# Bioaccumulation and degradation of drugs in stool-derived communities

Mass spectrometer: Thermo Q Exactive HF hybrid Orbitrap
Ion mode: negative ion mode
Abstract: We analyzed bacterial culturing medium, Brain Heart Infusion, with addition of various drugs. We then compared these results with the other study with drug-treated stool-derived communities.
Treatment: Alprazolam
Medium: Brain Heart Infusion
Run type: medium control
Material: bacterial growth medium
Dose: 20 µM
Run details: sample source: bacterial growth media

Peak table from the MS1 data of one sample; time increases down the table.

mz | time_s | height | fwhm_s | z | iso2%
271.021 | 97 | 1.5e5 | 31 | - | -
437.241 | 97 | 1.4e5 | 11 | - | -
254.089 | 98 | 7.4e5 | 4 | - | -
387.119 | 98 | 1.6e5 | 5 | - | -
277.096 | 98 | 9.2e5 | 8 | 1 | 34
325.081 | 98 | 7.3e5 | 7 | 1 | 40
285.055 | 98 | 4.6e5 | 5 | 1 | -
505.229 | 98 | 4.2e5 | 4 | 1 | -
341.045 | 98 | 4.1e5 | 4 | - | -
222.063 | 98 | 3.3e5 | 4 | - | -
127.000 | 98 | 2.8e5 | 15 | - | -
243.044 | 98 | 2.7e5 | 4 | - | -
437.124 | 98 | 2.0e5 | 3 | - | -
402.188 | 98 | 1.9e5 | 4 | - | -
394.137 | 98 | 1.8e5 | 4 | - | -
483.447 | 98 | 1.7e5 | 3 | - | -
451.139 | 98 | 1.6e5 | 2 | - | -
249.019 | 98 | 1.4e5 | 6 | - | -
458.178 | 98 | 1.4e5 | 3 | - | -
197.129 | 99 | 1.3e6 | 5 | 1 | -
469.231 | 99 | 8.6e5 | 4 | 1 | -
60.280 | 99 | 7.4e5 | 5 | - | -
60.279 | 99 | 7.1e5 | 5 | - | -
376.174 | 99 | 5.0e5 | 2 | - | -
268.105 | 99 | 4.9e5 | 4 | - | -
372.160 | 99 | 4.4e5 | 4 | 1 | -
170.023 | 99 | 4.3e5 | 4 | - | -
197.042 | 99 | 3.9e5 | 4 | - | -
440.165 | 99 | 3.3e5 | 7 | - | -
527.182 | 99 | 2.3e5 | 4 | - | -
653.353 | 99 | 2.1e5 | 4 | - | -
120.811 | 99 | 1.9e5 | 4 | - | -
779.293 | 99 | 1.9e5 | 3 | - | -
403.172 | 99 | 1.7e5 | 3 | - | -
395.035 | 99 | 1.4e5 | 14 | - | -
242.117 | 99 | 4.9e5 | 5 | - | -
387.050 | 99 | 3.6e5 | 5 | - | -
374.172 | 99 | 3.3e5 | 4 | - | -
107.035 | 99 | 3.3e5 | 3 | - | -
614.287 | 99 | 2.8e5 | 3 | - | -
358.162 | 99 | 2.6e5 | 3 | - | -
313.131 | 99 | 2.4e5 | 5 | - | -
616.299 | 99 | 2.2e5 | 2 | - | -
134.484 | 99 | 1.7e5 | 4 | - | -
133.611 | 99 | 1.7e5 | 3 | - | -
583.171 | 99 | 1.6e5 | 3 | - | -
139.006 | 99 | 1.5e5 | 7 | - | -
120.814 | 99 | 1.5e5 | 4 | - | -
167.056 | 99 | 3.2e5 | 5 | - | -
395.077 | 99 | 1.7e5 | 3 | - | -
172.020 | 99 | 1.6e5 | 3 | - | -
114.055 | 99 | 1.3e5 | 8 | - | -
94.994 | 100 | 6.3e5 | 31 | - | -
180.052 | 100 | 5.6e5 | 3 | - | -
237.007 | 100 | 2.6e5 | 5 | - | -
457.231 | 100 | 1.7e5 | 8 | - | -
317.088 | 100 | 1.4e5 | 4 | - | -
339.096 | 100 | 1.3e5 | 6 | - | -
220.098 | 100 | 4.1e5 | 6 | - | -
252.948 | 100 | 2.3e5 | 11 | - | -
285.019 | 100 | 1.8e5 | 3 | - | -
159.046 | 100 | 1.6e5 | 4 | - | -
349.013 | 100 | 1.5e5 | 14 | - | -
488.191 | 100 | 1.4e5 | 4 | - | -
208.061 | 101 | 4.6e5 | 8 | - | -
135.011 | 101 | 3.8e5 | 4 | - | -
471.173 | 101 | 2.8e5 | 3 | - | -
309.107 | 101 | 2.7e5 | 5 | - | -
404.131 | 101 | 2.5e5 | 3 | - | -
529.125 | 101 | 2.0e5 | 3 | - | -
224.005 | 101 | 2.0e5 | 5 | - | -
416.131 | 101 | 1.9e5 | 4 | - | -
299.034 | 101 | 3.2e5 | 4 | - | -
141.018 | 101 | 2.3e5 | 3 | - | -
182.045 | 101 | 1.4e5 | 4 | - | -
121.297 | 101 | 1.3e5 | 3 | - | -
327.024 | 102 | 1.5e6 | 4 | 1 | 33
495.118 | 102 | 9.7e5 | 3 | 1 | -
333.094 | 102 | 8.0e5 | 4 | - | -
379.082 | 102 | 5.2e5 | 3 | - | -
405.115 | 102 | 5.1e5 | 4 | - | -
244.059 | 102 | 4.6e5 | 4 | - | -
311.050 | 102 | 4.1e5 | 3 | - | -
381.061 | 102 | 3.6e5 | 5 | - | -
459.174 | 102 | 3.4e5 | 3 | - | -
518.225 | 102 | 2.9e5 | 3 | - | -
391.136 | 102 | 2.7e5 | 3 | - | -
360.998 | 102 | 2.4e5 | 5 | - | -
371.071 | 102 | 2.1e5 | 4 | - | -
542.227 | 102 | 2.1e5 | 3 | - | -
468.075 | 102 | 2.0e5 | 3 | - | -
373.089 | 102 | 1.9e5 | 3 | - | -
383.991 | 102 | 1.8e5 | 3 | - | -
460.121 | 102 | 1.3e5 | 3 | - | -
110.024 | 102 | 7.0e5 | 4 | - | -
339.065 | 102 | 6.0e5 | 4 | - | -
452.131 | 102 | 5.3e5 | 4 | - | -
60.765 | 102 | 5.2e5 | 4 | - | -
72.266 | 102 | 4.5e5 | 4 | - | -
152.035 | 102 | 3.7e5 | 3 | - | -
140.035 | 102 | 3.7e5 | 8 | - | -
570.242 | 102 | 3.1e5 | 4 | - | -
273.146 | 102 | 2.9e5 | 9 | - | -
112.983 | 102 | 2.8e5 | 3 | - | -
413.184 | 102 | 2.7e5 | 4 | - | -
273.109 | 102 | 2.7e5 | 10 | - | -
494.122 | 102 | 2.6e5 | 3 | - | -
388.993 | 102 | 2.6e5 | 4 | - | -
344.073 | 102 | 2.2e5 | 3 | - | -
375.116 | 102 | 2.1e5 | 2 | - | -
517.216 | 102 | 2.0e5 | 4 | - | -
421.093 | 102 | 1.9e5 | 3 | - | -
472.104 | 102 | 1.8e5 | 5 | - | -
184.958 | 102 | 1.4e5 | 3 | - | -
487.114 | 102 | 1.3e5 | 2 | - | -
475.103 | 102 | 1.3e5 | 2 | - | -
342.987 | 102 | 1.1e6 | 3 | 1 | -
60.766 | 102 | 7.4e5 | 4 | - | -
244.082 | 102 | 7.4e5 | 7 | - | -
200.056 | 102 | 6.8e5 | 4 | - | -
72.268 | 102 | 4.9e5 | 4 | - | -
341.040 | 102 | 2.4e5 | 3 | - | -
432.126 | 102 | 2.0e5 | 3 | - | -
344.183 | 102 | 1.6e5 | 3 | - | -
264.063 | 102 | 1.6e5 | 3 | - | -
446.141 | 102 | 1.5e5 | 2 | - | -
166.050 | 102 | 1.3e5 | 6 | - | -
66.143 | 102 | 1.3e5 | 2 | - | -
347.073 | 103 | 1.3e6 | 3 | - | -
379.101 | 103 | 9.6e5 | 3 | - | -
448.158 | 103 | 8.1e5 | 4 | 1 | -
118.040 | 103 | 4.8e5 | 4 | - | -
385.089 | 103 | 3.7e5 | 3 | - | -
245.114 | 103 | 3.1e5 | 8 | - | -
349.127 | 103 | 2.9e5 | 3 | - | -
489.184 | 103 | 2.5e5 | 4 | - | -
288.109 | 103 | 2.4e5 | 8 | - | -
534.294 | 103 | 2.4e5 | 5 | - | -
572.258 | 103 | 2.3e5 | 4 | - | -
361.089 | 103 | 2.2e5 | 3 | - | -
389.062 | 103 | 2.1e5 | 3 | - | -
313.013 | 103 | 1.5e5 | 4 | - | -
153.030 | 103 | 1.3e5 | 4 | - | -
262.039 | 103 | 5.0e5 | 5 | - | -
136.028 | 103 | 4.8e5 | 4 | - | -
451.067 | 103 | 4.0e5 | 4 | - | -
92.024 | 103 | 3.3e5 | 5 | - | -
493.125 | 103 | 2.2e5 | 3 | - | -
234.956 | 103 | 1.9e5 | 3 | - | -
504.184 | 103 | 1.8e5 | 5 | - | -
173.926 | 103 | 1.7e5 | 6 | - | -
291.083 | 103 | 1.3e5 | 3 | - | -
296.125 | 103 | 1.3e5 | 7 | - | -
322.105 | 104 | 6.9e5 | 5 | - | -
518.145 | 104 | 6.0e5 | 3 | - | -
435.119 | 104 | 5.4e5 | 3 | - | -
347.111 | 104 | 3.4e5 | 2 | - | -
490.194 | 104 | 2.7e5 | 4 | - | -
279.059 | 104 | 2.1e5 | 3 | - | -
181.036 | 104 | 1.8e5 | 3 | - | -
269.115 | 104 | 1.5e5 | 7 | - | -
194.988 | 104 | 1.4e5 | 5 | - | -
110.785 | 104 | 1.4e5 | 3 | - | -
270.146 | 104 | 1.3e5 | 14 | - | -
260.114 | 104 | 5.0e5 | 5 | - | -
167.082 | 104 | 4.5e5 | 4 | - | -
335.111 | 104 | 3.4e5 | 3 | - | -
503.200 | 104 | 3.3e5 | 5 | - | -
488.179 | 104 | 3.1e5 | 3 | - | -
617.230 | 104 | 1.6e5 | 6 | - | -
465.072 | 104 | 1.4e5 | 2 | - | -
476.179 | 105 | 6.5e5 | 3 | 1 | -
567.196 | 105 | 5.3e5 | 3 | - | -
317.978 | 105 | 3.9e5 | 4 | - | -
103.003 | 105 | 3.4e5 | 5 | - | -
509.219 | 105 | 3.2e5 | 5 | - | -
370.100 | 105 | 2.5e5 | 3 | - | -
127.050 | 105 | 2.2e5 | 3 | - | -
235.082 | 105 | 2.1e5 | 4 | - | -
313.650 | 105 | 2.0e5 | 5 | - | -
273.017 | 105 | 1.8e5 | 3 | - | -
208.000 | 105 | 1.7e5 | 5 | - | -
188.002 | 105 | 1.1e6 | 5 | - | -
191.049 | 105 | 8.7e5 | 4 | - | -
201.088 | 105 | 6.9e5 | 5 | - | -
155.082 | 105 | 6.8e5 | 4 | - | -
263.071 | 105 | 6.4e5 | 5 | - | -
329.135 | 105 | 6.0e5 | 4 | 1 | -
169.098 | 105 | 5.3e5 | 5 | - | -
399.152 | 105 | 4.6e5 | 3 | - | -
350.051 | 105 | 4.3e5 | 4 | - | -
300.157 | 105 | 3.2e5 | 4 | - | -
141.019 | 105 | 3.2e5 | 5 | - | -
358.198 | 105 | 3.0e5 | 5 | - | -
471.185 | 105 | 3.0e5 | 3 | - | -
413.168 | 105 | 2.9e5 | 2 | - | -
411.153 | 105 | 2.6e5 | 3 | - | -
453.072 | 105 | 2.6e5 | 2 | - | -
187.941 | 105 | 2.5e5 | 4 | - | -
433.134 | 105 | 2.3e5 | 3 | - | -
200.069 | 105 | 2.3e5 | 4 | - | -
292.083 | 105 | 2.3e5 | 4 | - | -
244.131 | 105 | 2.0e5 | 6 | - | -
329.192 | 105 | 1.9e5 | 5 | - | -
373.123 | 105 | 1.7e5 | 3 | - | -
132.029 | 105 | 1.7e5 | 11 | - | -
349.076 | 105 | 1.7e5 | 5 | - | -
220.065 | 105 | 1.6e5 | 5 | - | -
441.199 | 105 | 1.5e5 | 5 | - | -
267.010 | 105 | 1.5e5 | 15 | - | -
241.112 | 105 | 1.3e5 | 4 | - | -
286.141 | 105 | 1.3e5 | 5 | - | -
281.088 | 105 | 1.2e6 | 7 | 1 | -
541.173 | 105 | 1.1e6 | 3 | 1 | -
78.025 | 105 | 9.9e5 | 4 | - | -
148.043 | 105 | 9.3e5 | 4 | - | -
78.023 | 105 | 9.2e5 | 4 | - | -
61.987 | 105 | 8.5e5 | 5 | - | -
512.157 | 105 | 6.7e5 | 3 | 1 | -
458.146 | 105 | 6.3e5 | 3 | - | -
383.132 | 105 | 4.5e5 | 5 | - | -
139.051 | 105 | 4.4e5 | 4 | - | -
267.060 | 105 | 3.6e5 | 4 | - | -
421.134 | 105 | 3.3e5 | 2 | - | -
305.042 | 105 | 3.1e5 | 3 | - | -
299.125 | 105 | 2.6e5 | 5 | - | -
330.089 | 105 | 2.4e5 | 4 | - | -
204.981 | 105 | 2.3e5 | 4 | - | -
364.067 | 105 | 2.2e5 | 2 | - | -
310.552 | 105 | 1.8e5 | 4 | - | -
212.069 | 105 | 1.8e5 | 3 | - | -
116.542 | 105 | 1.8e5 | 2 | - | -
328.151 | 105 | 1.7e5 | 4 | - | -
116.544 | 105 | 1.7e5 | 2 | - | -
299.016 | 105 | 1.7e5 | 22 | - | -
352.048 | 105 | 1.7e5 | 3 | - | -
247.039 | 105 | 1.5e5 | 4 | - | -
181.061 | 105 | 1.5e5 | 2 | - | -
79.956 | 105 | 1.4e5 | 11 | - | -
298.997 | 106 | 6.2e5 | 4 | - | -
354.106 | 106 | 4.6e5 | 5 | - | -
540.176 | 106 | 3.5e5 | 3 | - | -
412.020 | 106 | 3.5e5 | 4 | - | -
474.094 | 106 | 3.4e5 | 2 | - | -
263.104 | 106 | 2.5e5 | 4 | - | -
201.034 | 106 | 2.5e5 | 3 | - | -
475.159 | 106 | 2.3e5 | 2 | - | -
310.997 | 106 | 1.6e5 | 5 | - | -
214.072 | 106 | 1.4e5 | 3 | - | -
78.275 | 106 | 1.3e5 | 4 | - | -
508.216 | 106 | 1.3e6 | 5 | - | -
291.099 | 106 | 8.4e5 | 3 | - | -
321.109 | 106 | 8.4e5 | 2 | - | -
366.014 | 106 | 6.7e5 | 4 | 1 | -
411.225 | 106 | 6.1e5 | 4 | - | -
136.991 | 106 | 5.3e5 | 4 | - | -
526.228 | 106 | 4.7e5 | 3 | - | -
408.117 | 106 | 4.2e5 | 3 | - | -
146.045 | 106 | 2.3e5 | 7 | - | -
190.072 | 106 | 2.3e5 | 3 | - | -
187.018 | 106 | 2.1e5 | 4 | - | -
385.173 | 106 | 1.9e5 | 2 | - | -
202.018 | 106 | 1.8e5 | 3 | - | -
314.136 | 106 | 1.8e5 | 9 | - | -
313.199 | 106 | 1.7e5 | 3 | - | -
78.274 | 106 | 1.6e5 | 4 | - | -
194.045 | 106 | 1.4e5 | 5 | - | -
190.018 | 106 | 1.4e5 | 3 | - | -
407.018 | 106 | 1.4e5 | 3 | - | -
305.024 | 106 | 1.3e5 | 6 | - | -
80.964 | 106 | 1.3e5 | 2 | - | -
439.220 | 106 | 1.3e5 | 2 | - | -
328.188 | 107 | 8.8e5 | 6 | - | -
362.092 | 107 | 5.0e5 | 4 | - | -
358.145 | 107 | 4.3e5 | 4 | - | -
199.126 | 107 | 2.6e5 | 4 | - | -
199.023 | 107 | 2.5e5 | 2 | - | -
398.103 | 107 | 1.7e5 | 2 | - | -
174.023 | 107 | 1.6e5 | 5 | - | -
281.026 | 107 | 1.6e5 | 5 | - | -
595.285 | 107 | 1.5e5 | 2 | - | -
542.201 | 107 | 1.5e5 | 3 | - | -
425.143 | 107 | 2.1e5 | 4 | - | -
428.143 | 107 | 2.0e5 | 4 | - | -
252.088 | 107 | 2.0e5 | 5 | - | -
453.211 | 107 | 1.7e5 | 3 | - | -
312.129 | 107 | 1.6e5 | 3 | - | -
115.039 | 107 | 1.3e5 | 28 | - | -
75.008 | 107 | 9.5e5 | 2 | - | -
290.115 | 107 | 6.7e5 | 3 | - | -
348.178 | 107 | 4.3e5 | 3 | - | -
386.132 | 107 | 3.1e5 | 6 | - | -
356.122 | 108 | 6.1e5 | 5 | 1 | -
319.078 | 108 | 4.6e5 | 4 | - | -
336.120 | 108 | 3.0e5 | 3 | - | -
360.178 | 108 | 1.8e5 | 3 | - | -
333.094 | 108 | 1.3e5 | 3 | - | -
113.035 | 108 | 1.1e6 | 2 | - | -
162.042 | 108 | 4.0e5 | 4 | - | -
250.057 | 109 | 2.9e5 | 3 | - | -
102.948 | 109 | 2.2e5 | 9 | - | -
204.051 | 109 | 2.2e5 | 3 | - | -
362.194 | 109 | 1.3e5 | 3 | - | -
146.938 | 109 | 1.2e6 | 22 | - | -
294.028 | 109 | 2.5e5 | 3 | - | -
114.019 | 109 | 1.9e5 | 4 | - | -
282.156 | 109 | 1.8e5 | 3 | - | -
404.183 | 109 | 1.5e5 | 3 | 1 | -
262.091 | 109 | 1.3e5 | 3 | - | -
330.078 | 109 | 1.3e5 | 3 | - | -
186.113 | 110 | 9.6e5 | 5 | 1 | -
165.078 | 110 | 6.5e5 | 3 | 1 | -
241.083 | 110 | 5.3e5 | 8 | 1 | -
224.114 | 110 | 4.9e5 | 3 | - | -
309.101 | 110 | 2.5e5 | 3 | - | -
280.068 | 110 | 1.9e5 | 3 | - | -
350.144 | 110 | 1.9e5 | 3 | - | -
338.110 | 110 | 1.6e5 | 3 | - | -
211.083 | 110 | 1.4e5 | 3 | - | -
312.167 | 110 | 1.4e5 | 3 | - | -
133.079 | 110 | 1.9e5 | 3 | - | -
212.104 | 110 | 1.4e5 | 4 | - | -
143.045 | 110 | 1.0e6 | 4 | - | -
245.078 | 110 | 4.9e5 | 3 | 1 | -
169.061 | 110 | 1.8e5 | 3 | - | -
174.933 | 111 | 1.9e5 | 5 | - | -
425.241 | 111 | 1.1e6 | 9 | 1 | -
197.056 | 111 | 1.9e5 | 4 | - | -
745.358 | 112 | 7.8e5 | 4 | 1 | 16
184.061 | 112 | 5.7e5 | 4 | 1 | -
99.044 | 112 | 4.7e5 | 4 | - | -
255.072 | 112 | 4.1e5 | 4 | - | -
313.114 | 112 | 3.6e5 | 4 | - | -
261.088 | 112 | 2.5e5 | 3 | - | -
494.201 | 112 | 1.8e5 | 4 | - | -
467.251 | 112 | 1.5e5 | 3 | - | -
367.151 | 112 | 1.5e5 | 3 | - | -
508.278 | 112 | 1.4e5 | 3 | - | -
415.184 | 112 | 1.4e5 | 3 | - | -
275.039 | 112 | 4.8e5 | 4 | - | -
229.119 | 112 | 4.7e5 | 9 | - | -
215.049 | 112 | 4.0e5 | 3 | - | -
245.114 | 112 | 2.8e5 | 4 | - | -
191.997 | 112 | 1.4e5 | 4 | - | -
485.262 | 112 | 1.4e5 | 6 | - | -
101.024 | 113 | 7.8e5 | 12 | - | -
200.056 | 113 | 3.0e5 | 4 | - | -
154.062 | 113 | 1.5e5 | 3 | - | -
209.104 | 113 | 2.1e5 | 3 | - | -
437.157 | 113 | 1.3e5 | 3 | - | -
356.256 | 114 | 1.3e6 | 3 | 1 | -
191.001 | 114 | 1.1e6 | 4 | 1 | -
389.097 | 114 | 5.9e5 | 3 | 1 | -
551.215 | 114 | 3.9e5 | 3 | 1 | -
519.210 | 114 | 3.3e5 | 2 | 1 | -
504.166 | 114 | 1.7e5 | 2 | - | -
455.167 | 114 | 1.7e5 | 4 | - | -
192.066 | 114 | 1.6e5 | 22 | - | -
352.151 | 114 | 1.6e5 | 4 | - | -
470.249 | 114 | 1.3e5 | 4 | - | -
231.044 | 114 | 1.0e6 | 10 | 1 | -
389.157 | 114 | 9.7e5 | 5 | 1 | -
213.088 | 114 | 8.9e5 | 4 | - | -
164.057 | 114 | 7.1e5 | 3 | - | -
124.062 | 114 | 6.9e5 | 3 | - | -
426.150 | 114 | 6.6e5 | 3 | 1 | -
588.269 | 114 | 5.3e5 | 3 | 1 | -
209.049 | 114 | 4.8e5 | 3 | - | -
375.152 | 114 | 3.6e5 | 3 | - | -
348.133 | 114 | 3.5e5 | 4 | - | -
338.099 | 114 | 2.0e5 | 3 | - | -
419.113 | 114 | 1.7e5 | 3 | - | -
459.156 | 114 | 1.6e5 | 5 | - | -
396.117 | 114 | 1.5e5 | 5 | - | -
376.224 | 114 | 1.3e5 | 5 | - | -
262.120 | 114 | 1.3e5 | 7 | - | -
173.002 | 114 | 1.3e5 | 4 | - | -
336.120 | 115 | 1.1e6 | 3 | 1 | -
295.091 | 115 | 2.1e5 | 8 | - | -
584.367 | 115 | 1.7e5 | 4 | - | -
402.152 | 115 | 1.6e5 | 4 | - | -
518.226 | 115 | 5.4e5 | 3 | 1 | -
271.145 | 115 | 4.7e5 | 3 | - | -
427.137 | 115 | 4.3e5 | 2 | - | -
441.199 | 115 | 4.2e5 | 3 | 1 | -
311.065 | 115 | 3.4e5 | 5 | - | -
566.284 | 115 | 2.5e5 | 4 | - | -
325.081 | 115 | 1.9e5 | 4 | - | -
514.198 | 115 | 1.7e5 | 3 | - | -
361.162 | 116 | 9.8e5 | 5 | 1 | 24
373.034 | 116 | 3.6e5 | 7 | - | -
82.953 | 116 | 3.2e5 | 11 | - | -
113.803 | 116 | 2.5e5 | 3 | - | -
552.199 | 116 | 2.4e5 | 3 | - | -
477.197 | 116 | 2.2e5 | 3 | - | -
228.069 | 116 | 1.9e5 | 4 | - | -
267.010 | 116 | 1.6e5 | 7 | - | -
226.145 | 116 | 1.5e5 | 3 | - | -
232.119 | 116 | 1.5e5 | 5 | - | -
323.106 | 116 | 1.4e5 | 5 | - | -
